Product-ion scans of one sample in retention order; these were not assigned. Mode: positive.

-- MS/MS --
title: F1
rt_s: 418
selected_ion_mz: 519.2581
mass I(rel)
519.2578 100
517.3660 13
375.2068 2
349.1842 3
307.0971 3
305.1154 2
295.1365 2
291.1391 2
277.1213 2
251.0639 2
237.0842 2
211.0668 2
197.0522 4
195.0743 2
188.0035 2
169.0173 2
163.0805 2
107.9264 2

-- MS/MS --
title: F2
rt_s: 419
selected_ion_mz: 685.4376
mass I(rel)
685.4384 100
683.4333 1

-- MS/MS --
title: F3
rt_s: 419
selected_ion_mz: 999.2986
mass I(rel)
446.1149 11
445.1140 24
431.0813 11
430.0825 20
429.0809 47
373.0716 17
372.0924 18
371.0903 59
360.0167 11
359.0166 38
357.0559 21
356.0584 34
355.0581 100
300.0458 12
299.0453 45
284.9918 12
223.0405 18
167.0241 9

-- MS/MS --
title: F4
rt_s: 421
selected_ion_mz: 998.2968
mass I(rel)
445.1146 17
431.0787 9
430.0819 13
429.0810 34
373.0768 16
372.0911 19
371.0900 52
361.0164 8
360.0174 15
359.0166 45
357.0564 18
356.0585 31
355.0577 100
300.0454 10
299.0454 39
284.9923 14
223.0405 17
167.0254 8

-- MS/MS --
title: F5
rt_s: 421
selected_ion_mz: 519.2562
mass I(rel)
519.2589 100
517.3718 12
517.3036 2
516.3450 2
437.2375 2
363.1626 2
351.1664 3
237.0828 3
235.1086 3
223.0394 2
221.0890 3
209.0540 3
205.0571 2
193.0565 2
181.0564 3
167.0243 2
132.1027 2
123.0057 2

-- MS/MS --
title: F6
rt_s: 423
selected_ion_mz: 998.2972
mass I(rel)
445.1123 14
431.0793 11
430.0796 9
429.0800 34
373.0829 13
372.0914 15
371.0888 43
360.0161 13
359.0164 37
357.0540 18
356.0596 28
355.0583 100
300.0470 11
299.0458 29
284.9934 17
239.0725 7
223.0392 15
167.0254 9

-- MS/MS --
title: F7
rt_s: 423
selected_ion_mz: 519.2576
mass I(rel)
519.2563 100
517.3651 9
517.3056 3
371.1921 2
364.1630 2
333.1957 2
319.1317 2
277.1237 2
271.0884 2
265.0875 2
233.0930 2
181.0568 3
177.0606 2
137.0242 2
107.9248 3
95.0413 2

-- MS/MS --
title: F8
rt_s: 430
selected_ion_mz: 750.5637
mass I(rel)
607.3960 7
551.3262 8
495.2609 11
381.1758 6
335.1665 6
323.1280 10
255.0980 7
237.0886 7
221.0861 6
211.0665 7
209.0525 5
197.0515 6
183.0241 6
179.0713 5
153.0208 7
89.0706 10
88.0677 100
86.0500 6

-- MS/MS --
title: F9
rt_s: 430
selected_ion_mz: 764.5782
mass I(rel)
664.4468 4
607.3813 6
552.3264 4
551.3164 4
419.2085 3
409.1669 4
325.1547 4
253.1006 3
235.1107 4
223.0735 3
209.0517 3
153.0204 4
103.0895 7
102.0863 100

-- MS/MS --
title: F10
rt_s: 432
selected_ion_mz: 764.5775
mass I(rel)
663.4588 3
552.3233 5
495.2539 4
197.0522 4
103.0900 10
102.0860 100

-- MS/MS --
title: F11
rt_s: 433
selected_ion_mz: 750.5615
mass I(rel)
747.5518 5
664.4531 6
607.3932 7
579.2698 5
551.3225 10
495.2602 11
445.2383 5
393.2107 5
324.1373 5
311.1309 10
251.1105 7
237.0883 9
197.0556 5
195.0730 9
123.0029 8
89.0717 5
88.0677 100
86.0491 5

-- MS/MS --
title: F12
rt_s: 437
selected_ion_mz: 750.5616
mass I(rel)
663.4567 7
607.3883 7
495.2580 7
493.2360 4
439.2076 7
387.1927 5
369.1789 7
367.1606 5
357.1422 5
321.1165 6
311.1298 5
293.1145 5
209.0533 5
197.0494 6
137.0250 6
123.0086 6
88.0678 100
86.0516 4

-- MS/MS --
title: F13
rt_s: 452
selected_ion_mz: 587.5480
mass I(rel)
587.5470 100
585.4431 1
585.4043 1
585.3271 1
558.0146 1
489.3101 1
421.1658 1
419.2083 1
323.1293 1
291.1434 1
279.1321 1
255.1010 1
223.0706 1
197.0543 2
179.0363 1
123.0058 1
107.0071 1
100.0355 1

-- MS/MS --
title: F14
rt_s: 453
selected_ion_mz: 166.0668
mass I(rel)
152.0302 5
148.0522 8
125.0525 13
124.0488 100
107.0197 8
83.0150 21

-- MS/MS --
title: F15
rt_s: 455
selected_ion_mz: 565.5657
mass I(rel)
565.5635 6
563.3643 7
328.3226 4
327.3231 21
311.2978 17
310.2936 96
309.3113 23
300.2914 5
299.2892 31
283.2640 22
282.2616 100
281.2790 17
267.0960 4
251.1045 4
209.0547 5
197.0566 5
173.0466 4
123.0043 4

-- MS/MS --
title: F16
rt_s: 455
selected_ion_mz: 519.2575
mass I(rel)
519.2570 100
517.4259 3
517.3705 13
399.1661 3
293.1524 3
293.1238 3
277.1299 3
237.0902 4
225.0844 2
211.0713 3
209.0563 4
195.0758 2
181.0559 3
173.0473 5
153.0226 2
137.0234 2
123.0409 3
122.0555 2

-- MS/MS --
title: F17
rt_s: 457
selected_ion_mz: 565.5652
mass I(rel)
563.3831 5
327.3246 17
312.2968 6
311.2973 23
310.2944 100
309.3130 10
307.1364 6
300.2924 8
299.2889 23
283.2664 10
282.2615 89
281.2791 12
277.1243 6
267.1026 8
209.0530 13
197.0555 8
137.0240 6
123.0045 11

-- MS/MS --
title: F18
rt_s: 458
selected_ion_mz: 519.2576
mass I(rel)
519.2587 100
517.3699 15
517.3141 2
437.2103 3
433.3560 2
329.1462 3
293.1206 3
283.0939 2
251.1042 2
237.0838 2
221.0602 2
209.0503 5
197.0532 3
195.0681 3
173.0473 3
123.0062 4
121.0240 3
102.0842 2

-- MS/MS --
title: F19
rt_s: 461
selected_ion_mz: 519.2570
mass I(rel)
519.2593 100
517.4329 2
517.3611 7
517.2821 3
461.3521 2
435.2238 2
351.1329 2
319.1646 2
293.1631 2
277.1244 4
255.0956 3
251.1024 4
237.0891 4
209.0561 3
207.0759 3
173.0484 3
123.0033 2
99.0008 2

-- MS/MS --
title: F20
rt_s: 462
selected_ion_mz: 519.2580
mass I(rel)
519.2572 100
517.3679 14
517.2773 5
447.2306 2
419.2005 2
389.2823 3
357.1452 2
335.1826 2
321.1855 2
287.1031 2
277.1239 3
252.1014 2
249.0890 2
209.0557 2
183.0343 2
165.0157 2
123.0036 2
121.0246 2

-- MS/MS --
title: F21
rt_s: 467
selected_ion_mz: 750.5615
mass I(rel)
747.4580 7
691.4329 8
443.2185 5
425.2007 5
381.1772 6
369.1731 9
363.1653 5
357.1408 7
345.1403 7
323.1322 6
293.1205 6
283.0949 7
209.0571 5
197.0518 6
137.0219 8
123.0046 5
89.0718 10
88.0682 100

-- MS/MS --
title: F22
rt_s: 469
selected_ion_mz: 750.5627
mass I(rel)
607.3825 5
551.3207 6
496.2740 5
495.2537 8
391.2326 6
351.1620 5
325.1546 8
307.1537 4
305.1383 6
295.1385 10
271.0982 8
255.0975 11
251.1016 4
193.0604 5
162.9650 5
137.0206 4
123.0016 5
88.0679 100

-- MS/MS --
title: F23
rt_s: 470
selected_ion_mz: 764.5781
mass I(rel)
551.3260 5
495.2578 5
461.2160 5
385.1743 5
369.1894 5
291.1075 6
271.0967 4
253.0803 6
237.0849 6
235.1093 4
211.0731 5
138.0280 5
137.0257 4
124.0503 6
124.0122 5
103.0887 16
102.0860 100
101.0660 5

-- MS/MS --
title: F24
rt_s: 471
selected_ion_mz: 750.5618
mass I(rel)
495.2516 12
393.2159 6
335.2007 5
329.1446 6
255.1037 5
235.1090 5
221.0918 6
211.0710 7
209.0526 6
197.0528 10
195.0711 8
191.0768 5
181.0568 8
137.0228 9
123.0023 9
89.0727 6
88.0676 100
86.0514 5

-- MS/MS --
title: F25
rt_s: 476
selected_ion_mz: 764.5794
mass I(rel)
663.4609 4
607.3819 4
551.3256 4
451.2026 4
441.3235 4
439.2197 4
419.1661 5
291.1432 4
275.1167 5
255.1006 4
253.0823 5
251.1037 5
223.0713 5
165.0236 4
137.0237 4
103.0879 7
102.0862 100
100.0718 6

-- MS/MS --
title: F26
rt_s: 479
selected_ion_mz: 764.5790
mass I(rel)
685.4286 6
607.3848 9
495.2607 4
439.2266 6
425.2049 7
417.1973 4
387.1939 4
371.1536 5
329.1446 6
307.0971 4
223.0672 5
209.0529 4
197.0543 5
103.0888 9
102.0861 100

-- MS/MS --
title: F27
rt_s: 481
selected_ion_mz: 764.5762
mass I(rel)
762.4734 4
685.4407 6
495.2554 4
439.2172 3
413.1694 4
389.2249 3
367.1578 3
357.1544 4
347.1694 4
267.1016 3
253.0850 4
237.0865 4
195.0374 3
193.0543 3
165.0588 4
123.0057 5
103.0905 4
102.0864 100

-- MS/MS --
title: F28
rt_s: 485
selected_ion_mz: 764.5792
mass I(rel)
685.4520 3
607.3876 4
455.1853 3
407.1928 3
309.1151 3
301.0429 4
291.1418 3
283.0891 3
277.1255 5
237.0902 3
237.0545 4
221.0913 3
197.0494 3
181.0547 4
167.0273 4
123.0018 3
103.0892 9
102.0860 100

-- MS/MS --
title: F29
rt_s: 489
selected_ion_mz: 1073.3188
mass I(rel)
446.1138 11
445.1150 15
431.0809 10
430.0787 11
429.0806 32
373.0812 12
372.0891 11
371.0904 49
360.0154 19
359.0170 39
357.0557 16
356.0576 31
355.0578 100
300.0490 8
299.0458 38
284.9944 11
223.0406 13
167.0252 12

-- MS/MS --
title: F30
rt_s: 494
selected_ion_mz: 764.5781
mass I(rel)
685.4385 9
463.2663 5
445.2390 5
413.1691 4
409.2020 4
399.1894 5
363.2054 4
357.1342 6
337.1500 5
279.1779 4
277.1596 4
267.1092 8
197.0508 12
193.0572 4
179.0426 4
138.0342 5
103.0891 8
102.0861 100

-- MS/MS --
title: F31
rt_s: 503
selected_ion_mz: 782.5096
mass I(rel)
782.5130 11
664.4564 5
551.3196 6
409.2169 5
383.2291 9
199.1090 12
186.0924 5
185.0915 9
181.0935 10
167.0796 12
143.0367 4
124.0507 4
123.0619 5
123.0042 5
122.0584 100
119.0864 8
118.0842 19
116.1043 16

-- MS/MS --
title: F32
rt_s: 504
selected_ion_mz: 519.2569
mass I(rel)
519.2573 100
517.3666 16
516.4455 2
461.2433 2
387.1918 3
329.1425 3
311.1273 3
277.0844 2
251.1007 3
237.0906 3
209.0888 2
209.0547 3
197.0522 3
179.0681 2
173.0471 5
137.0201 4
124.0484 2
123.0035 4

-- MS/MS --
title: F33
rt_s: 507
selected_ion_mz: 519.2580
mass I(rel)
519.2574 100
517.3656 12
517.2844 3
461.3491 2
461.2951 2
461.2388 3
433.2890 2
433.2041 2
429.3599 2
323.1309 2
306.1878 2
277.1241 5
223.0719 3
197.0517 6
193.0571 4
137.0217 2
123.0415 2
123.0029 5

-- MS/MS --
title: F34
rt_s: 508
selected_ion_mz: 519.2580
mass I(rel)
519.2559 100
517.4614 3
517.3678 12
517.3131 4
517.2852 2
463.2506 2
433.2134 3
265.0907 3
253.0820 2
251.1154 3
237.1236 3
237.0880 4
223.0706 3
221.0929 2
197.0516 3
195.0733 2
124.0445 2
123.0041 7

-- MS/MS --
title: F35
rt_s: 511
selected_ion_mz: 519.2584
mass I(rel)
519.2570 100
517.4369 2
517.3730 10
517.2383 2
364.1658 2
353.1641 2
311.1351 2
277.1186 2
271.1033 2
269.1274 2
265.0875 3
237.0899 2
209.0526 2
181.0569 4
177.0636 2
163.0384 2
123.0036 3
122.0565 2

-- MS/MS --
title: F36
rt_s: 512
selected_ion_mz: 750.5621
mass I(rel)
750.5654 12
709.3818 8
691.4250 12
519.2509 13
391.2415 8
387.1838 8
369.1524 9
329.1469 12
309.1518 9
295.1266 9
271.0978 7
267.0993 9
255.1039 8
237.0856 9
197.0511 14
137.0222 13
89.0717 11
88.0680 100

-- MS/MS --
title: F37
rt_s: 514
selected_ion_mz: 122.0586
mass I(rel)
122.0586 100
120.0392 5
107.0316 14
106.0264 27
105.0034 6
81.0228 7
79.0077 11

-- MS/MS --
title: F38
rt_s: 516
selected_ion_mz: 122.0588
mass I(rel)
122.0584 100
120.0417 6
108.0342 5
107.0317 33
106.0242 17
105.0031 9
95.0054 9
79.0069 11

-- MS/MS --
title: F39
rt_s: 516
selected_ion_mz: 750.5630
mass I(rel)
692.4493 8
691.4294 16
583.3619 6
519.2588 7
459.2234 8
437.1958 10
435.1748 6
367.1489 7
271.0998 8
267.0983 7
265.0903 6
223.0696 6
197.0519 15
179.0751 8
102.0872 6
89.0704 6
88.0678 100
86.0510 8

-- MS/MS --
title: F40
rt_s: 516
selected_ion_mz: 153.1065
mass I(rel)
153.1061 100
125.0702 13
123.0522 3
96.0395 13

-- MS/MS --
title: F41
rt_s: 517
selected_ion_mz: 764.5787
mass I(rel)
733.4305 3
685.4355 4
519.2495 3
367.1476 3
365.1560 4
329.1467 4
325.1422 3
267.1030 4
216.9618 5
209.0559 4
198.9502 9
195.0713 4
107.9261 3
103.0892 6
102.0865 100

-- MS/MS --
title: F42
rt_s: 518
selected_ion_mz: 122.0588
mass I(rel)
122.0588 100
120.0424 14
107.0332 14
106.0243 20
105.0027 7
95.0049 10
94.0209 4
81.0244 6
80.0034 4
79.0066 9
65.9971 4

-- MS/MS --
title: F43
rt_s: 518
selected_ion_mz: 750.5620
mass I(rel)
734.4514 6
733.4365 9
719.4186 7
691.4290 10
437.2091 4
435.1866 5
421.2153 7
351.1689 4
341.1738 4
329.1403 4
313.1470 5
277.1189 4
261.0510 5
221.0493 4
173.0510 4
137.0211 5
123.0036 11
88.0675 100

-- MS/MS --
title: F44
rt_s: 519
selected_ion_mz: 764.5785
mass I(rel)
686.4342 4
685.4297 7
509.2281 4
435.1783 3
341.1431 3
216.9639 4
198.9465 25
197.0510 4
137.0224 3
123.0034 6
103.0895 4
102.0861 100

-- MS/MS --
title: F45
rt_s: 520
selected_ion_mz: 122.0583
mass I(rel)
122.0584 100
120.0425 5
107.0332 25
106.0227 29
105.0044 6
95.0089 9
94.0230 7
81.0215 10
79.0082 32
76.9961 6
65.9957 5

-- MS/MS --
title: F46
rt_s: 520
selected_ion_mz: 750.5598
mass I(rel)
747.4045 5
734.4427 14
733.4385 29
731.4181 7
691.4263 10
685.4538 5
477.1891 8
437.1899 8
341.1427 4
267.0940 5
237.0841 5
209.0529 4
198.9455 7
186.9672 7
184.9288 11
179.0755 4
89.0713 14
88.0678 100

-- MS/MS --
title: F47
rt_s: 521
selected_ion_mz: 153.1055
mass I(rel)
153.1055 100
137.0734 2
125.0699 12
112.0573 3
111.0510 5
107.0301 2
98.0398 2
96.0377 9

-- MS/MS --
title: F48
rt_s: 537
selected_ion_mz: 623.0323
mass I(rel)
623.0323 100
559.0175 4
558.0168 25
541.0091 7
540.0031 73
477.9831 31
475.9881 20
457.9720 6
455.9801 14
415.9650 11
413.9673 9
393.9588 13
351.9456 4
331.9366 5
329.9454 4
289.9265 4
287.9311 4
274.9197 3

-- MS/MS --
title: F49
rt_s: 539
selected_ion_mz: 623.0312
mass I(rel)
623.0316 100
559.0146 4
558.0139 27
541.0065 12
540.0031 86
478.9818 4
477.9843 26
475.9883 17
455.9806 19
415.9633 11
413.9663 11
393.9597 19
353.9427 4
351.9503 7
331.9398 9
329.9427 4
289.9265 6
245.9146 4

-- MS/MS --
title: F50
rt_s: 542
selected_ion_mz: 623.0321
mass I(rel)
623.0321 100
558.0128 29
541.0065 11
540.0024 85
477.9850 32
475.9876 15
457.9761 4
455.9780 16
415.9633 10
413.9700 10
393.9605 15
353.9439 5
351.9489 8
331.9395 8
329.9440 4
289.9256 5
125.9538 4

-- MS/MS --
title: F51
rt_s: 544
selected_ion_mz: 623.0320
mass I(rel)
623.0323 100
559.0203 4
558.0148 31
541.0052 13
540.0031 93
478.9846 5
477.9831 33
475.9886 22
457.9784 7
455.9795 17
415.9641 11
413.9688 13
393.9608 20
353.9441 4
351.9488 8
331.9386 9
329.9442 4
289.9256 6

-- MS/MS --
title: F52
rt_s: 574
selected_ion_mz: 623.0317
mass I(rel)
623.0319 100
559.0160 4
558.0144 25
541.0052 10
540.0028 85
477.9829 30
475.9869 18
457.9775 4
455.9822 16
415.9643 9
413.9679 12
393.9596 17
353.9421 5
351.9483 6
331.9397 9
289.9258 6

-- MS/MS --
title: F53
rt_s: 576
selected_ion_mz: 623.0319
mass I(rel)
623.0326 100
559.0185 4
558.0143 30
541.0051 10
540.0029 87
477.9837 35
475.9874 19
457.9747 4
455.9807 15
415.9647 13
413.9680 12
395.9569 4
393.9604 18
351.9478 8
331.9398 9
291.9232 4
289.9260 5

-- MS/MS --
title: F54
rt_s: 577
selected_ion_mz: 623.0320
mass I(rel)
623.0318 100
558.0139 29
541.0064 10
540.0028 85
478.9842 4
477.9830 32
475.9874 20
457.9769 6
455.9805 15
415.9631 11
413.9677 11
395.9574 4
393.9604 18
351.9477 6
331.9392 10
289.9249 5

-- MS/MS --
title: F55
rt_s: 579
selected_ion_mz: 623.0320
mass I(rel)
623.0319 100
559.0164 4
558.0147 30
541.0060 11
540.0028 89
478.9805 4
477.9832 35
475.9873 17
455.9809 15
415.9649 11
413.9680 11
393.9613 17
353.9436 4
351.9474 7
331.9394 9
289.9265 5
287.9304 4
269.9179 4

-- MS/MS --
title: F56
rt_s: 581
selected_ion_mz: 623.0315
mass I(rel)
623.0321 100
558.0145 28
541.0059 9
540.0031 84
477.9834 32
475.9869 20
457.9777 4
455.9804 16
415.9629 10
413.9684 11
393.9601 16
353.9427 4
351.9483 6
331.9403 8
289.9267 5

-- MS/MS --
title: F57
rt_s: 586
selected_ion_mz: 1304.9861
mass I(rel)
1304.9857 7
726.9762 6
724.9852 11
713.9490 6
711.9615 9
703.9617 47
702.9660 14
701.9621 100
685.9642 5
683.9480 13

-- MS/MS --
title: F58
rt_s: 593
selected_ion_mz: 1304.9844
mass I(rel)
725.0099 5
724.9790 4
713.9706 4
711.9636 8
705.9698 3
704.9651 4
703.9622 40
702.9826 12
701.9634 100
683.9517 3
681.9576 4

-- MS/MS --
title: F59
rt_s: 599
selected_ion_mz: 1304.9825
mass I(rel)
1304.9749 9
727.9825 3
726.9673 13
724.9745 13
713.9502 5
711.9608 8
704.9609 5
703.9579 41
702.9697 19
701.9647 100
685.9614 4
683.9471 11
602.0153 5

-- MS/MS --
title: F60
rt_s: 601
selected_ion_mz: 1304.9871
mass I(rel)
1304.9768 12
726.9840 8
724.9794 9
713.9577 5
711.9637 10
704.9699 5
703.9651 51
702.9651 13
701.9662 100
685.9458 4
683.9600 4

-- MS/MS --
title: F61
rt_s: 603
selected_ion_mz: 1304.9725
mass I(rel)
1304.9685 11
726.9753 10
725.9708 10
724.9739 11
713.9448 4
711.9506 7
704.9596 10
703.9557 50
702.9603 13
701.9561 100
685.9410 5
683.9489 6
681.9519 5
602.0182 4

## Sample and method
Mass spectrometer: impact HD
Sample: run type: blank
Data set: Pseudo-nitzschia multistriata
